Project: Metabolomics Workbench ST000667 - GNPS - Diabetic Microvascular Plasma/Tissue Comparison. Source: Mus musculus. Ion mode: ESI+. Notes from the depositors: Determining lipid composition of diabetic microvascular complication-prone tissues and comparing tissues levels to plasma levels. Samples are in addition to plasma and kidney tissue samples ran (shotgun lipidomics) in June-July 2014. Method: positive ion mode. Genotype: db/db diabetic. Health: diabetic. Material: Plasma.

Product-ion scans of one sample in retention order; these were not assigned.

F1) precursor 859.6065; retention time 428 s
184.0733: 10, 800.6169: 8, 801.6155: 100, 859.5982: 6

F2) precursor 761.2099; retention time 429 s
184.0730: 100, 185.0758: 17, 742.6271: 8

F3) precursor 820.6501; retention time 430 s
184.0730: 13, 762.5991: 100, 820.6417: 25

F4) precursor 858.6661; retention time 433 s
184.0721: 21, 754.4797: 7, 800.6121: 100

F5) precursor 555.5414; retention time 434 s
264.2675: 19, 265.2718: 36, 266.2768: 26, 267.2804: 7, 283.2816: 4, 519.5181: 8, 535.5308: 10, 536.5287: 6, 537.5320: 100, 550.6267: 7, 555.5412: 21

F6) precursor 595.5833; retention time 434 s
59.0606: 17, 264.2617: 37, 401.1987: 5, 538.4124: 24, 578.4666: 18, 578.5334: 40, 595.5867: 100

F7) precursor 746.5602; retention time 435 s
116.9687: 5, 184.0732: 5, 195.0358: 100, 579.5326: 27, 746.5633: 79

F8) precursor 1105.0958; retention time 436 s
264.2686: 9, 265.2730: 4, 516.5120: 5, 517.5141: 5, 534.5233: 100, 535.5250: 91, 552.5350: 40, 553.5373: 42

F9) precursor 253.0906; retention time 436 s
59.0633: 36, 88.9385: 4, 116.9683: 76, 134.9794: 6, 195.0359: 100, 253.0919: 12

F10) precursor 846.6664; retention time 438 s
184.0736: 11, 788.6141: 100, 846.6664: 18

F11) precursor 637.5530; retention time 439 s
59.0618: 67, 337.2727: 25, 338.2739: 41, 338.2911: 51, 339.2757: 39, 340.2828: 15, 533.4667: 12, 602.5111: 88, 602.5960: 7, 619.4929: 27, 620.5366: 100

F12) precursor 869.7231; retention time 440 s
184.0729: 16, 811.6638: 100, 869.7215: 19

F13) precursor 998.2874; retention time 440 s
221.0851: 1, 223.0614: 1, 266.9968: 1, 281.0522: 4, 299.0631: 1, 341.0178: 5, 355.0690: 17, 359.0262: 1, 371.0993: 17, 415.0275: 1, 429.0883: 10, 445.1190: 11, 503.1053: 7, 519.1373: 2, 947.1957: 1, 963.2461: 8, 998.2850: 100

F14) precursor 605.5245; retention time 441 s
59.0631: 26, 217.0166: 41, 218.0291: 4, 411.0510: 62, 545.4942: 21, 545.5150: 8, 605.5219: 100

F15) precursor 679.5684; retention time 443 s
59.0617: 13, 310.2753: 3, 489.3976: 3, 517.4732: 74, 547.4460: 12, 619.1873: 7, 621.5164: 14, 621.5404: 3, 663.4941: 5, 679.5620: 100

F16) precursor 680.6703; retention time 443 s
59.0625: 17, 369.3469: 7, 473.3956: 6, 486.3699: 8, 495.2560: 12, 517.4716: 28, 518.4717: 100, 548.4411: 24, 551.3146: 12, 565.5146: 7, 607.3795: 6, 607.4062: 11, 621.5167: 9, 622.5145: 26, 663.4453: 57, 663.5454: 11, 663.6215: 4

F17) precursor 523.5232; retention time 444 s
59.0630: 100, 71.0859: 8, 465.2469: 40, 506.5035: 84, 523.5175: 64

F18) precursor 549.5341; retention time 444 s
59.0637: 88, 116.9661: 8, 278.2046: 8, 549.5374: 100

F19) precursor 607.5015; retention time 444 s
59.0631: 53, 195.0357: 25, 217.0142: 20, 217.0229: 7, 371.0526: 87, 607.4998: 100

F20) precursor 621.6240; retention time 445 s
59.0654: 31, 131.0775: 6, 195.0406: 7, 427.0088: 10, 517.4623: 89, 517.4847: 29, 621.6282: 100

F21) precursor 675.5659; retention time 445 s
59.0630: 32, 195.0357: 4, 429.3890: 2, 529.5137: 4, 615.1931: 7, 616.1710: 2, 617.1663: 15, 673.4045: 3, 675.5607: 100

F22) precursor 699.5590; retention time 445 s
59.0627: 28, 120.9656: 3, 195.0392: 5, 429.2267: 4, 551.4828: 7, 579.5330: 46, 601.5041: 51, 601.5301: 14, 639.1608: 15, 639.1816: 6, 639.3131: 4, 639.4434: 3, 639.4880: 6, 657.1599: 6, 657.1858: 9, 658.2916: 3, 682.4625: 3, 699.5609: 100

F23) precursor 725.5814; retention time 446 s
59.0624: 10, 161.0982: 1, 217.0183: 1, 337.1563: 2, 429.3641: 1, 491.4199: 2, 531.5096: 5, 563.4904: 5, 584.5423: 1, 593.4039: 2, 643.4915: 1, 667.2211: 2, 667.2545: 4, 669.5134: 2, 695.2863: 2, 708.4078: 3, 708.6181: 3, 725.5905: 100

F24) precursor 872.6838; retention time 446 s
184.0726: 10, 814.6263: 100, 872.6739: 22

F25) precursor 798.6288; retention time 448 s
184.0728: 13, 217.0222: 1, 411.0437: 2, 604.5826: 1, 605.0939: 1, 657.5827: 1, 738.4366: 2, 738.4653: 1, 739.5161: 1, 796.0891: 1, 798.6313: 100

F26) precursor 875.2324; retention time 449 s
59.0624: 15, 123.1152: 3, 184.0766: 5, 195.0358: 4, 575.5027: 27, 576.5130: 3, 577.5156: 16, 601.5079: 18, 601.5245: 15, 603.5377: 13, 796.6137: 4, 798.5149: 9, 816.6346: 22, 875.2449: 100

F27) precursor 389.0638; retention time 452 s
116.9680: 29, 134.9758: 4, 195.0357: 100, 371.0554: 19

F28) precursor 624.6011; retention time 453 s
59.0623: 17, 109.1000: 1, 191.1737: 1, 225.0506: 1, 237.0826: 2, 338.2775: 2, 372.0545: 2, 372.0776: 1, 477.5071: 1, 548.5308: 10, 589.5060: 12, 589.5452: 4, 589.5824: 12, 607.3876: 5, 607.4972: 7, 607.5507: 4, 607.5855: 16, 624.6013: 100

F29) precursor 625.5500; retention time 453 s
59.0621: 22, 91.0571: 2, 116.9711: 2, 195.0329: 13, 221.0826: 2, 237.0818: 32, 237.1119: 2, 354.2741: 2, 389.0528: 2, 441.3364: 2, 455.1705: 2, 497.3940: 20, 543.5072: 4, 553.4459: 4, 565.3036: 3, 590.5443: 5, 625.5505: 100

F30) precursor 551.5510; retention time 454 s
59.0634: 35, 308.2644: 3, 534.4905: 6, 534.5313: 8, 551.5446: 100

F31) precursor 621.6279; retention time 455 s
59.0628: 100, 133.0873: 10, 161.0877: 16, 161.0979: 16, 195.0456: 26, 203.1052: 12, 204.1081: 12, 429.3753: 17, 526.2295: 38, 530.4594: 65, 544.4275: 78, 606.4812: 41

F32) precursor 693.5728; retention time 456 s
59.0619: 19, 59.0845: 1, 195.0341: 3, 237.1140: 1, 531.4962: 14, 573.2609: 2, 689.5187: 9, 691.3711: 7, 693.5818: 100

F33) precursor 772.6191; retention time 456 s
184.0716: 14, 631.5648: 45, 690.5047: 14, 690.5348: 9, 772.6122: 100

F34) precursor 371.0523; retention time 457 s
116.9678: 53, 148.8512: 4, 195.0364: 100, 252.9502: 9, 268.9517: 6, 310.9907: 6, 329.0124: 44, 371.0559: 98

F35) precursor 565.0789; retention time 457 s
195.0360: 20, 310.9880: 4, 329.0053: 20, 371.0538: 100, 529.4523: 4, 547.4658: 5, 565.0841: 18

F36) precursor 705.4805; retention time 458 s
59.0627: 5, 195.0385: 5, 282.0537: 2, 313.2721: 4, 452.9733: 20, 511.0214: 11, 511.3755: 11, 626.9811: 15, 629.0000: 22, 705.4797: 100

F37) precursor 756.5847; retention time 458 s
483.3586: 5, 483.3748: 5, 551.5035: 5, 615.5649: 99, 721.5897: 13, 756.5862: 100

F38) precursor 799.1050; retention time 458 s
184.0712: 16, 217.0169: 62, 393.0447: 5, 411.0456: 100, 587.0582: 5, 605.0788: 35, 787.6602: 22, 788.6731: 18, 790.6248: 4, 799.1094: 22

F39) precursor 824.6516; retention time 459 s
184.0730: 15, 185.0808: 1, 473.3968: 1, 490.4139: 2, 529.4625: 2, 630.5518: 1, 652.5944: 5, 653.6013: 1, 751.5806: 1, 754.5460: 1, 765.5847: 1, 776.5891: 7, 777.5969: 1, 811.6479: 2, 812.6093: 9, 813.6099: 6, 813.6792: 16, 824.6456: 100

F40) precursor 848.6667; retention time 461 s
184.0721: 22, 790.6302: 100

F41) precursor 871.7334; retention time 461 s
184.0726: 17, 813.6827: 100, 871.7340: 13

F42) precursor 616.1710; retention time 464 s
557.1814: 4, 616.1800: 100

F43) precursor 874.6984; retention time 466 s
184.0735: 12, 575.5013: 14, 577.5160: 8, 601.5239: 12, 792.5196: 6, 815.5771: 8, 816.6453: 100

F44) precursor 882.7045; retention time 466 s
184.0719: 10, 824.6490: 100, 882.6981: 20

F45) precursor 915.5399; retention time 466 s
59.0623: 5, 195.0370: 20, 253.0886: 37, 721.5057: 100, 835.6629: 7, 857.4947: 22, 915.5446: 12

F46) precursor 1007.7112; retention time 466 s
184.0746: 12, 371.0466: 5, 389.0636: 7, 813.6355: 6, 813.6765: 100, 1007.7187: 29

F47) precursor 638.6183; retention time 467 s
59.0629: 8, 337.2720: 20, 338.2760: 30, 339.2830: 37, 340.2905: 34, 341.2932: 22, 489.3849: 5, 490.4021: 6, 602.5237: 10, 603.5247: 100, 620.5912: 11, 621.5370: 35, 638.6111: 56

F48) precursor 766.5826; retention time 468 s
59.0611: 6, 177.0875: 4, 184.0716: 7, 219.1040: 4, 237.1163: 24, 461.4156: 11, 489.3864: 59, 490.3903: 21, 493.3682: 7, 517.4689: 5, 581.5280: 10, 581.5496: 25, 625.5226: 3, 713.6872: 11, 731.6149: 8, 749.4946: 5, 766.5856: 100

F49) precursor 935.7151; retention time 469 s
376.2572: 25, 390.2361: 9, 850.5687: 14, 891.5616: 5, 918.6860: 100, 935.7230: 72

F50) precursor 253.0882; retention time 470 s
59.0628: 41, 116.9679: 75, 134.9781: 6, 195.0356: 100, 253.0890: 13

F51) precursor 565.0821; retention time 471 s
195.0350: 24, 310.9941: 5, 329.0060: 17, 371.0535: 100, 463.4111: 5, 519.4745: 31, 529.4593: 6, 547.4711: 20, 565.0807: 11

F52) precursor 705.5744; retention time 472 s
59.0625: 11, 195.0337: 1, 237.1108: 3, 429.3730: 5, 430.3759: 1, 445.3699: 1, 489.3905: 3, 511.3741: 1, 517.4592: 3, 547.4449: 27, 569.4543: 1, 627.0055: 1, 629.0017: 1, 645.4509: 3, 705.5746: 100

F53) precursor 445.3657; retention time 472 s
59.0625: 14, 139.0714: 12, 149.0945: 9, 149.1367: 12, 193.0898: 4, 195.0441: 4, 307.3077: 9, 384.9649: 15, 387.0967: 20, 445.3680: 100

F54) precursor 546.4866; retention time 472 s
71.0860: 6, 107.0486: 24, 149.0605: 30, 163.0777: 8, 167.0665: 9, 219.1719: 14, 417.3294: 66, 466.4013: 5, 473.3776: 7, 473.4000: 100, 490.3998: 56, 490.4358: 8, 529.4504: 15, 529.4730: 8, 546.4797: 86

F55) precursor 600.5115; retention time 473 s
59.0610: 10, 141.0046: 7, 165.0577: 11, 183.0174: 13, 277.1811: 7, 355.2792: 19, 383.3049: 18, 411.3426: 13, 415.2532: 13, 439.3882: 9, 463.4236: 13, 509.3742: 14, 512.3842: 100, 519.4748: 33, 529.4488: 36, 529.4716: 5, 540.5098: 5, 600.5175: 25

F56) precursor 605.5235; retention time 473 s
59.0617: 12, 217.0186: 41, 411.0482: 29, 541.4559: 8, 569.4557: 17, 605.5222: 100

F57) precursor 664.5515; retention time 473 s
177.0911: 20, 219.1022: 31, 237.1122: 49, 340.2867: 29, 369.3593: 18, 489.3922: 80, 490.4008: 100, 495.2729: 19, 496.2706: 68, 529.4639: 24, 552.3286: 66, 573.4493: 25, 608.3947: 64, 629.5402: 54, 646.5508: 18, 646.6017: 23, 646.6230: 22, 647.5436: 92

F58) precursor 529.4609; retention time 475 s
165.0537: 2, 217.0178: 3, 219.1752: 5, 221.1182: 7, 235.1674: 13, 335.1382: 19, 487.4368: 14, 529.4650: 100

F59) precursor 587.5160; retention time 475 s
59.0630: 9, 313.2729: 69, 314.2778: 83, 551.5021: 5, 552.5053: 100, 570.5172: 7

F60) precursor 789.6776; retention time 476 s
184.0730: 26, 400.9924: 1, 489.3628: 2, 491.3567: 3, 492.3755: 3, 729.5389: 2, 746.5660: 2, 772.6004: 3, 789.6765: 100

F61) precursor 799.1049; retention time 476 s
217.0179: 50, 393.0400: 7, 411.0449: 100, 605.0690: 25, 605.0967: 4, 799.1013: 32

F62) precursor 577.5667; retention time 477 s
59.0634: 22, 195.0421: 6, 205.1265: 6, 429.3737: 100, 430.3769: 35, 445.3658: 51, 488.4265: 28, 560.3902: 6

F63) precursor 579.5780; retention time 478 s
57.0702: 5, 59.0624: 33, 123.1131: 3, 417.3087: 6, 431.3779: 25, 432.4015: 12, 446.3717: 6, 490.4445: 20, 519.4452: 14, 519.5192: 27, 562.5455: 7, 579.5757: 100

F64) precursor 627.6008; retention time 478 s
59.0624: 100, 195.0283: 8, 239.0020: 9, 313.2639: 23, 356.2798: 7, 610.5825: 7

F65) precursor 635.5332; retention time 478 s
59.0624: 33, 237.1130: 7, 441.2860: 3, 517.4565: 15, 547.4478: 23, 575.5219: 6, 617.6321: 6, 635.5287: 100

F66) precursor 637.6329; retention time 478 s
59.0647: 28, 59.0748: 5, 60.0595: 9, 71.0920: 5, 313.2639: 10, 337.2646: 22, 338.2824: 22, 339.2797: 8, 340.2927: 49, 342.3102: 5, 549.4536: 31, 602.5134: 100, 620.5274: 7

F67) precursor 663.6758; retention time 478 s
59.0620: 9, 316.2786: 8, 337.2698: 7, 339.2918: 30, 340.2972: 20, 364.2937: 20, 369.3501: 13, 439.2075: 24, 495.2598: 100, 551.3259: 85, 607.3916: 89, 628.5176: 9, 646.5516: 32, 661.3416: 5, 663.6716: 80

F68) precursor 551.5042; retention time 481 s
59.0634: 3, 71.0866: 5, 95.0858: 2, 193.1537: 3, 256.2640: 7, 284.2907: 7, 309.2852: 3, 533.5203: 6, 534.5329: 42, 551.5031: 100

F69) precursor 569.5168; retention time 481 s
59.0625: 5, 449.0073: 93, 509.0283: 28, 551.4958: 100, 551.5422: 29, 552.5353: 44, 569.5231: 90

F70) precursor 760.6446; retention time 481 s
161.0944: 10, 184.0732: 60, 203.1033: 12, 369.3459: 9, 473.3873: 26, 473.4092: 5, 529.4598: 100, 545.4551: 12, 545.4785: 5, 617.4929: 8, 617.5150: 6, 618.6008: 13, 619.5757: 17, 619.6012: 19, 619.6421: 6, 698.4714: 6, 704.4959: 14, 740.4830: 6

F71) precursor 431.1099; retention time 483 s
116.9674: 17, 195.0350: 67, 237.0829: 100, 431.1099: 7

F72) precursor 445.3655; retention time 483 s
59.0614: 8, 137.0617: 5, 139.0728: 4, 149.1360: 7, 165.1009: 5, 185.1341: 5, 193.0890: 11, 195.0374: 9, 251.0659: 9, 289.2874: 9, 305.2345: 5, 307.3036: 11, 315.0041: 5, 315.1707: 7, 341.0208: 12, 427.3416: 6, 427.3615: 11, 445.3676: 100

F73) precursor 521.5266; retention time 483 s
59.0634: 9, 123.1124: 3, 153.1640: 3, 195.0331: 35, 327.2506: 9, 334.9831: 5, 504.3176: 20, 521.5256: 100

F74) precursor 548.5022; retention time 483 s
107.0501: 11, 149.0591: 22, 163.1101: 43, 167.0694: 13, 205.1207: 32, 221.1195: 5, 223.1361: 8, 320.1322: 4, 376.1799: 5, 419.3482: 39, 419.3630: 11, 475.4117: 100, 478.2686: 7, 503.3058: 5, 531.4115: 9, 531.4696: 27, 531.5129: 18, 548.4987: 92
